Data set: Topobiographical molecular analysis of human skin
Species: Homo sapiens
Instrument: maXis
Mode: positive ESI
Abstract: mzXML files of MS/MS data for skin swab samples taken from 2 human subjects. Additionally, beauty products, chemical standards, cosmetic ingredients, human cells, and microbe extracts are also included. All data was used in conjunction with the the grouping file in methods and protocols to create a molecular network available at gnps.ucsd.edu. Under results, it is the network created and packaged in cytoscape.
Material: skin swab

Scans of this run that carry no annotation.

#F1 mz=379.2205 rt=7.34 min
mz	rel. int.
250.084	999
232.074	326
203.071	188
251.088	180
204.078	176
105.032	60
177.068	58
176.061	43
205.078	37
233.079	35
178.072	28
202.064	23

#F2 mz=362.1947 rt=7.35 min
mz	rel. int.
163.074	999
232.073	499
105.032	426
250.084	410
203.070	180
164.077	134
251.089	129
204.078	108
233.079	68
205.077	64
106.034	55
169.063	51
178.074	47
179.089	47
151.091	45
165.074	42
234.084	39
347.311	35
360.362	34
176.058	33
293.212	32
109.097	31
235.107	31
319.237	29
177.065	27
243.097	27
119.069	26
128.062	26
129.034	26
238.215	26
252.092	26
310.219	26
104.046	25
151.055	25
179.175	25
195.084	25

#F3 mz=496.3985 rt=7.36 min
mz	rel. int.
479.394	999
480.396	219
283.173	165
177.110	112
133.085	108
285.278	97
329.303	59
221.137	34
481.399	34
284.178	33
239.147	21
286.283	20

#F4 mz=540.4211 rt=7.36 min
mz	rel. int.
523.419	999
524.424	340
327.201	213
133.084	174
177.110	158
329.302	137
285.277	118
435.360	94
221.136	73
151.075	61
479.387	60
373.344	57
286.276	53
525.428	50
283.177	48
300.294	48
223.125	45
241.249	45
239.148	44
328.195	42
506.383	41
480.404	39
538.351	39
250.131	35
257.256	34
276.348	34
496.930	34
123.041	33
137.134	33
151.097	33
280.175	33
225.152	31
233.072	31
242.249	31
111.135	30
249.057	30

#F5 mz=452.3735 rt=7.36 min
mz	rel. int.
435.366	999
239.148	394
436.370	244
133.084	192
285.277	77
177.111	67
329.304	46
437.373	43
391.337	40
111.114	37
240.148	37
197.225	32
151.093	31
241.249	23
125.130	23
127.146	22

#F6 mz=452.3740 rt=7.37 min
mz	rel. int.
435.367	999
239.147	244
436.370	217
133.085	178
177.110	76
285.277	55
240.150	41
437.372	36
329.301	31
221.136	23
241.249	21

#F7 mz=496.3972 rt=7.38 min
mz	rel. int.
479.392	999
480.394	415
283.173	305
413.322	173
133.085	136
285.277	123
414.323	104
177.111	77
241.250	65
265.162	56
239.143	51
221.136	46
329.307	46
481.407	43
125.131	40
261.124	39
415.322	39
435.373	39
201.173	38
237.227	37
429.202	37
161.126	35
197.232	34
215.140	34
301.204	33
134.091	31
195.116	31
470.361	31
91.052	30
245.139	30
391.337	30
355.196	29
95.084	27
149.136	27
187.147	27
201.069	27

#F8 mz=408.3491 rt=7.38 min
mz	rel. int.
391.340	999
195.121	349
392.343	335
133.084	160
177.111	92
285.276	62
197.225	44
393.346	43
251.047	36
151.094	34
347.314	26
141.159	26
196.123	26
241.247	21

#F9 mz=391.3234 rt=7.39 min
mz	rel. int.
195.121	999
133.085	844
177.111	482
285.275	205
196.125	199
251.045	192
197.225	173
134.091	170
295.258	158
141.163	139
151.095	132
107.068	129
241.256	123
117.089	117
347.311	113
389.311	113
329.298	91
99.113	88
111.049	88
149.022	82
242.254	82
169.057	76
174.141	76
225.077	76
113.131	72
197.007	72
252.049	72
273.277	69
343.259	69
128.150	66
144.052	66
178.116	66
369.700	66
89.060	63
139.113	63
194.047	63

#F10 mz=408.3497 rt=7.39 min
mz	rel. int.
391.340	999
195.121	343
392.344	193
133.084	135
177.110	62
285.277	56
393.343	38
196.125	27
251.044	25

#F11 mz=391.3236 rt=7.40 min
mz	rel. int.
195.120	999
133.086	720
177.109	351
251.045	251
134.088	134
295.260	134
285.272	129
107.067	125
197.223	122
151.095	95
286.274	84
241.252	82
155.181	77
389.390	75
141.164	72
297.260	66
347.317	66
110.972	61
159.128	59
198.229	59
215.030	54
113.130	52
149.027	52
251.081	52
257.240	52
377.323	52
95.047	50
125.129	50
178.115	50
252.050	50
314.261	50
127.166	48
225.074	48
304.289	48
347.178	48
389.221	48

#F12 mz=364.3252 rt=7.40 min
mz	rel. int.
151.095	999
347.313	678
133.083	278
348.315	234
285.276	60
197.223	52
152.097	47
127.147	47
163.072	45
241.256	31
113.130	31
141.160	28
134.089	23
155.177	21
347.249	21
139.143	21

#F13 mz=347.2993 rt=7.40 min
mz	rel. int.
151.095	999
133.085	516
107.067	136
152.098	86
113.133	76
134.086	55
309.277	52
80.908	50
131.070	50
155.171	50
179.087	50
109.101	46
133.062	46
286.277	46
139.110	44
164.082	44
285.279	44
326.675	44
151.145	42
183.100	40
274.207	40
141.165	38

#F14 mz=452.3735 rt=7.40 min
mz	rel. int.
435.366	999
239.148	454
436.370	318
177.109	248
285.276	227
133.083	167
221.137	125
240.153	121
413.190	95
392.350	81
141.163	76
329.304	74
413.365	70
322.206	65
212.150	63
303.230	63
429.132	60
160.990	58
135.076	56
151.096	56
177.160	56
347.319	56
351.224	56
421.334	56
194.196	53
195.117	53
200.900	53
241.250	51
245.153	51
253.165	51
271.216	51
437.379	51
107.086	49
155.178	49
178.116	49
400.059	49

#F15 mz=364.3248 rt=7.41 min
mz	rel. int.
151.095	999
347.314	590
133.085	245
348.316	116
152.099	84
285.274	65
141.162	61
197.226	44
107.069	33
134.090	30
350.316	29
347.171	29
111.116	26
325.265	26
349.312	26
243.096	24
325.201	20

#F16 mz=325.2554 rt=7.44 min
mz	rel. int.
285.273	999
265.144	729
251.911	702
185.156	648
282.245	621
197.117	594
283.245	594
286.288	594
95.084	513
179.175	513
225.161	513
310.313	513
309.225	486

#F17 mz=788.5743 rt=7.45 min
mz	rel. int.
289.240	999
231.196	980
173.150	886
337.102	810
347.278	735
771.597	641
365.134	547
163.070	509
445.307	509
184.067	490
235.159	471
115.111	453
222.994	453
232.200	453
338.092	434
481.303	434
109.103	415
225.050	415
263.218	415
274.190	415
105.067	396
135.076	396
290.237	396
345.299	396
387.298	396
559.244	396
747.287	396
101.097	377
117.088	377
173.175	377
175.137	377
262.109	377
309.221	377
400.413	377
429.314	377
149.092	358

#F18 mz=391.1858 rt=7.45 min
mz	rel. int.
251.046	999
252.048	230
295.254	178
175.013	147
195.127	144
149.023	92
233.042	72
260.095	63
149.005	59
153.068	56
177.110	56
125.127	52
133.099	50
326.086	47
352.324	47
355.071	47
375.283	47
150.023	45
196.093	45
255.214	45
250.725	43
269.049	43
321.033	43
95.045	36
325.209	32

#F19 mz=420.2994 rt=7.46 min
mz	rel. int.
171.135	999
339.282	156
251.040	152
401.217	106
109.099	103
417.178	87
134.082	84
174.157	84
313.170	84
332.214	84
365.321	84
418.186	84
153.085	80
195.114	80
119.084	76
173.140	76
402.305	76
402.333	76
127.110	72
172.140	72
241.197	72
343.020	72
385.313	72
405.346	49

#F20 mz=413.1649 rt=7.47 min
mz	rel. int.
273.026	999
395.320	701
172.108	641
133.101	462
111.083	433
147.120	373
113.097	358
177.089	358
121.100	343
395.362	343
197.153	328
235.168	328
362.306	328
134.089	313
251.043	313
274.029	313
295.239	313
411.359	313
107.070	298
203.169	298
254.204	298
282.235	298
359.285	298
378.318	298
191.180	283
205.121	283
206.190	283
370.239	283
380.326	283
397.352	254
325.209	239
393.350	239
157.096	224
347.109	224
411.302	209

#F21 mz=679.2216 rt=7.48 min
mz	rel. int.
365.133	999
337.103	749
366.136	264
338.103	152
413.187	110
458.345	101
457.356	96
339.106	71
367.136	67
127.072	62
252.043	62
283.211	62
125.092	57
240.140	57
245.200	57
289.212	57
274.184	55
275.258	55
135.074	51
159.977	51
163.141	51
231.121	51
343.149	51
354.193	51
443.271	51
634.413	51
677.419	51
162.013	48
176.114	48
281.264	48
301.177	48
327.301	48
520.302	48
639.431	48
665.512	48
675.422	48

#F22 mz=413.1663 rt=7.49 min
mz	rel. int.
273.026	999
411.308	479
130.072	292
392.315	281
133.078	271
213.159	271
297.219	260
291.135	250
313.216	239
396.334	239
225.164	229
331.215	229
410.413	229
107.069	219
156.093	219
168.051	219
205.121	219
106.078	208
133.103	208
233.227	208
243.196	208
386.102	208
97.058	198
189.170	198
203.121	198
295.254	198
320.197	198
368.333	198
394.029	198
394.353	198
183.079	177
393.327	167
411.361	167
252.048	156
411.166	135

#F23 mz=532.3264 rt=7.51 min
mz	rel. int.
435.367	999
452.392	326
309.278	269
436.367	263
310.280	169
453.390	141
133.084	128
221.134	102
285.274	91
141.114	89
265.250	82
517.383	80
524.863	80
529.358	72
276.153	67
454.393	63
295.682	59
441.268	59
266.171	56
89.060	52
116.021	52
176.917	52
303.223	52
392.756	52
121.104	50
261.134	50
309.693	50
453.183	50
177.114	48
233.072	48
239.056	48
467.387	48
309.320	46
136.123	43
177.158	43
225.113	43

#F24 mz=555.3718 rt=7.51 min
mz	rel. int.
309.277	999
553.270	819
546.887	407
133.086	308
473.316	273
547.382	227
310.281	221
547.884	197
447.306	192
553.354	186
211.128	174
91.056	163
361.761	163
521.386	163
373.275	157
522.352	151
339.282	145
354.960	145
378.208	145
173.077	134
261.109	134
284.159	134
287.156	134
537.419	134
213.214	128
265.241	128
439.324	128
439.370	128
457.336	128
489.323	128
549.349	128
183.119	122
195.106	122
215.173	122
242.010	122
360.228	122

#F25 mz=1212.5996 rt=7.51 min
mz	rel. int.
401.216	999
201.109	971
377.191	804
177.090	744
255.160	566
111.043	532
273.167	394
183.101	389
559.276	300
599.281	233
641.312	227
202.114	216
800.390	205
895.469	205
1196.628	200
384.209	194
473.270	183
455.265	178
745.338	178
240.145	161
545.231	150
274.204	144
311.164	144
746.346	144
471.220	139
190.131	133
231.134	133
294.142	133
666.010	133
841.388	133
91.049	128
178.093	128
250.150	128
474.276	128
127.108	122
197.129	122

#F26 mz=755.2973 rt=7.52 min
mz	rel. int.
365.133	999
366.137	370
283.262	83
344.155	52
367.145	51
408.224	51
304.152	46
469.245	44
363.795	42
125.098	41
144.090	39
118.088	38
179.066	38
383.349	38
404.325	38
175.131	36
267.184	36
270.074	36
343.151	36
345.126	36
411.226	36
591.367	36
142.050	34
163.073	34
233.190	34
297.236	34
303.109	34
365.268	34
381.187	34
457.243	34
752.950	34
251.048	33
284.265	33
296.185	33
363.283	33
365.382	33

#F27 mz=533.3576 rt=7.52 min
mz	rel. int.
452.393	999
457.347	826
435.365	487
309.277	474
524.870	388
453.395	324
141.113	149
436.368	142
525.879	109
310.279	107
531.359	97
525.371	74
239.150	73
393.260	69
454.396	66
530.360	64
329.293	62
526.372	61
385.848	57
133.084	55
251.233	54
311.293	54
276.153	50
527.346	50
286.163	48
159.116	47
265.258	45
337.096	45
269.235	43
324.362	43
362.068	43
365.138	43
401.225	43
528.344	43
142.114	42
264.956	42

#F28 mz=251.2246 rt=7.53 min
mz	rel. int.
233.030	999
121.100	943
152.062	860
107.080	722
155.142	722
167.150	666
135.112	638
233.149	638
109.101	611
113.964	611
153.072	611
232.123	611
249.145	611
215.135	583
233.226	583
123.114	555
147.120	555
149.130	555
163.144	555
232.075	555
154.073	527
168.058	527
231.085	527
234.231	500
203.071	416

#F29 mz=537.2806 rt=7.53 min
mz	rel. int.
457.346	999
458.350	395
309.274	236
269.247	156
310.279	145
535.331	114
436.362	94
435.373	87
265.252	78
144.071	74
311.287	67
395.234	67
232.132	62
244.164	62
251.239	62
96.091	60
399.189	60
113.063	58
133.083	58
471.220	56
534.368	56
180.190	54
277.211	54
309.053	54
337.106	54
351.206	54
250.153	51
457.243	51
527.365	51
221.048	49
223.101	49
297.140	49
400.206	49
93.067	47
119.086	47
209.218	47

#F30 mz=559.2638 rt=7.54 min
mz	rel. int.
142.934	999
455.333	405
520.429	392
523.348	378
557.409	378
525.453	364
201.159	351
267.126	351
267.155	351
301.155	351
191.183	338
391.277	338
325.197	310
405.221	310
433.381	310
557.343	310
131.078	297
211.152	297
251.044	297
299.145	297
417.361	297
479.392	297
165.084	284
185.069	284
237.071	284
261.110	284
435.337	284
117.068	270
139.110	270
177.105	270
210.151	270
237.148	270
241.105	270
339.296	270
393.205	270
393.256	270

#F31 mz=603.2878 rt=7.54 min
mz	rel. int.
365.132	999
261.106	538
441.323	490
483.363	490
499.362	423
313.267	375
456.339	307
524.437	298
125.052	288
287.148	288
439.337	288
260.185	279
500.354	250
107.084	240
311.228	240
600.368	240
213.116	230
132.080	221
239.082	221
365.237	221
431.199	221
442.318	221
585.440	221
585.546	221
167.145	211
193.048	211
195.056	211
142.935	202
155.067	202
161.151	202
199.171	202
310.232	202
321.226	202
391.293	202
464.280	202
550.349	202

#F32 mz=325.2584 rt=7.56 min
mz	rel. int.
183.135	999
279.229	939
141.126	882
251.236	661
123.114	311
261.219	241
285.278	237
280.231	230
121.098	210
252.238	210
184.139	187
233.222	154
95.085	150
121.064	137
169.155	137
211.161	107
187.152	90
239.231	90
267.047	90
111.118	84
311.234	84
183.202	80
230.083	80
147.120	77
185.142	77
109.099	74
131.104	74
153.137	74
269.242	74
285.172	74
307.262	74
107.082	70
127.150	70
175.113	70
243.197	70
251.176	70

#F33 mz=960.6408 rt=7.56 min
mz	rel. int.
309.276	999
310.276	247
943.663	105
604.320	89
497.368	82
944.655	82
603.317	75
565.897	69
957.610	69
309.165	64
311.292	64
353.213	64
152.120	62
236.212	59
309.025	59
568.582	59
606.308	59
447.273	57
683.376	57
780.919	57
95.086	55
160.977	55
647.439	55
137.131	50
143.085	50
161.128	50
299.059	50
369.214	50
637.004	50
208.135	48
491.334	48
632.741	48
635.470	48
645.432	48
111.114	46
167.103	46

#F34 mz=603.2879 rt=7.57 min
mz	rel. int.
365.135	999
366.137	626
499.356	533
239.082	466
261.106	426
311.673	359
109.101	346
141.110	346
229.110	333
523.417	333
203.013	320
237.070	320
267.912	320
417.808	320
221.136	306
307.203	306
142.932	293
342.762	293
144.929	280
401.302	280
569.393	280
209.154	266
224.838	266
238.902	266
270.950	266
277.105	266
321.108	266
337.102	266
601.364	266
95.084	253
107.082	253
238.073	253
263.121	253
273.010	253
367.154	253
441.303	253

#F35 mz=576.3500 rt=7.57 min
mz	rel. int.
496.419	999
479.392	703
480.391	324
337.102	271
365.131	233
497.412	223
366.132	167
295.227	125
285.273	101
185.113	97
171.092	94
98.951	90
177.110	90
210.113	80
241.145	80
272.061	80
355.271	80
498.420	80
233.099	77
313.272	77
119.086	73
133.084	73
259.115	73
262.109	73
314.272	73
478.211	73
265.166	70
279.227	70
354.818	70
417.349	70
435.363	70
496.362	70
269.248	66
283.179	66
494.300	66
519.350	66

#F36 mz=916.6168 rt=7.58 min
mz	rel. int.
309.276	999
310.282	181
899.625	136
603.316	72
900.632	70
319.936	47
914.570	38
565.958	36
463.307	34
496.729	34
789.993	34
175.107	33
234.117	33
261.112	33
341.927	33
695.995	33
901.561	33
570.218	32
913.582	32
99.044	30
455.305	30
640.481	30
665.398	30
705.854	30
879.308	30
133.082	29
173.127	29
309.833	29
351.940	29
403.126	29
421.163	29
529.333	29
605.345	29
857.467	29
95.008	28
215.155	28

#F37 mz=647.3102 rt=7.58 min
mz	rel. int.
337.103	999
265.101	311
527.393	295
528.395	241
239.084	193
149.061	136
261.110	136
287.138	124
142.934	120
567.436	114
483.315	105
315.117	95
365.142	95
157.111	86
331.164	82
423.316	82
645.432	82
526.332	79
131.006	73
181.081	73
186.014	73
221.068	73
279.227	73
287.159	73
337.274	73
405.312	73
471.344	73
593.466	73
121.101	70
343.262	70
359.273	70
136.122	67
151.033	67
199.162	67
312.224	67
341.304	67

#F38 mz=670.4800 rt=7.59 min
mz	rel. int.
283.261	999
163.074	255
653.487	185
325.195	160
589.430	152
343.159	148
284.273	132
149.126	119
177.115	119
658.957	111
105.030	103
267.161	99
179.105	95
273.167	95
327.222	95
377.191	95
442.241	95
471.051	95
655.487	95
313.212	90
428.354	90
545.399	90
155.104	86
366.132	86
441.343	86
473.877	86
501.384	86
365.142	82
376.308	82
545.074	82
548.095	82
95.086	78
120.088	78
265.172	78
269.258	78
281.242	78

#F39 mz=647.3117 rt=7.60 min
mz	rel. int.
337.103	999
527.389	909
528.389	351
261.105	246
338.106	181
543.384	181
151.036	148
523.361	141
567.380	141
315.123	138
149.054	134
365.130	127
142.938	123
287.144	116
366.136	116
347.254	112
527.332	109
141.165	101
529.409	101
644.527	101
291.189	98
627.008	98
367.252	94
107.954	91
353.213	91
411.313	91
193.114	87
374.282	87
141.112	83
148.076	83
149.014	83
301.208	83
310.137	83
329.163	83
393.240	83
437.334	83

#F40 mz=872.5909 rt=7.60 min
mz	rel. int.
309.277	999
310.281	200
855.599	115
856.610	109
133.084	64
365.130	39
283.130	38
457.302	38
577.821	37
265.134	34
311.283	33
566.645	33
267.151	31
347.271	31
353.209	31
99.042	30
100.042	30
111.079	30
121.099	30
136.078	30
184.070	30
199.148	30
501.376	30
519.297	30
825.518	30
123.114	29
135.085	29
197.049	29
427.345	29
577.348	29
134.084	27
135.115	27
137.094	27
183.124	27
264.202	27
273.253	27
